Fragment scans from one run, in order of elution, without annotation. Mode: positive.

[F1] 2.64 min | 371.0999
92.103:8 92.107:7 143.035:6 191.768:13 192.198:10 192.238:6 262.745:11 291.042:8 317.832:7 341.312:6 341.366:31 343.179:10 348.929:6 355.069:100

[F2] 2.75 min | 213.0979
53.894:13 53.899:34 53.902:31 53.915:18 53.919:12 53.922:17 53.924:13 53.926:12 53.933:13 53.935:14 53.943:14 53.954:15 53.967:13 185.103:100

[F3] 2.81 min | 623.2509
180.088:21 192.243:9 262.759:12 307.671:7 312.130:100 317.952:7 341.263:9 341.316:35 341.415:7 343.199:8 348.944:6 467.129:21 474.943:9 572.116:26

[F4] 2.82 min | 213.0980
53.892:8 53.898:5 53.900:12 53.908:14 53.914:6 53.918:5 53.921:11 53.924:8 53.931:7 53.944:7 53.947:5 53.956:7 53.967:6 185.103:100

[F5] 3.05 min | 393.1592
143.036:16 170.975:7 191.772:14 219.049:8 219.112:100 262.756:13 283.295:7 307.687:6 317.803:7 317.968:9 341.330:43 343.194:15 353.214:7 359.003:8

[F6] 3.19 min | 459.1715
143.038:5 191.774:7 194.027:15 197.092:35 283.074:29 298.141:7 326.134:100 341.221:4 341.324:17 343.183:4 441.160:19

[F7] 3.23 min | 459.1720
143.037:12 191.772:11 192.227:10 192.247:12 194.026:32 197.092:37 262.756:13 283.074:55 317.895:10 326.134:100 341.297:41 341.399:10 343.191:13 441.161:16

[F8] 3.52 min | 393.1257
128.888:8 143.034:17 192.242:16 197.066:100 198.071:83 262.751:13 307.681:9 317.943:10 318.067:11 341.294:12 341.349:52 343.183:13 348.935:10 353.202:8

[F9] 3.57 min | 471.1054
128.842:10 143.037:11 191.773:14 216.089:47 258.099:9 262.750:12 295.074:35 307.688:9 317.982:8 318.040:7 341.305:36 343.182:12 392.120:100 467.110:25

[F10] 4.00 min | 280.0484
70.921:8 126.022:22 128.861:5 128.871:5 143.034:10 156.981:5 170.977:4 191.768:10 200.091:100 234.077:5 262.074:35 262.108:5 262.745:7 274.145:4

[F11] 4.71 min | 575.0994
233.050:4 310.020:33 320.082:40 399.067:100 539.078:5 557.089:5

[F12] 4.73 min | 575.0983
233.050:4 310.020:35 319.074:4 320.082:43 399.067:100 539.078:5 557.088:6

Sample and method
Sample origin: Homo sapiens
Instrument: LTQ Orbitrap
Material: urine
Treatment: bilberry (Vaccinium myrtillus) supplement
Time: 0 min
Method: positive ionization, DDA, LTQ Orbitrap
Project: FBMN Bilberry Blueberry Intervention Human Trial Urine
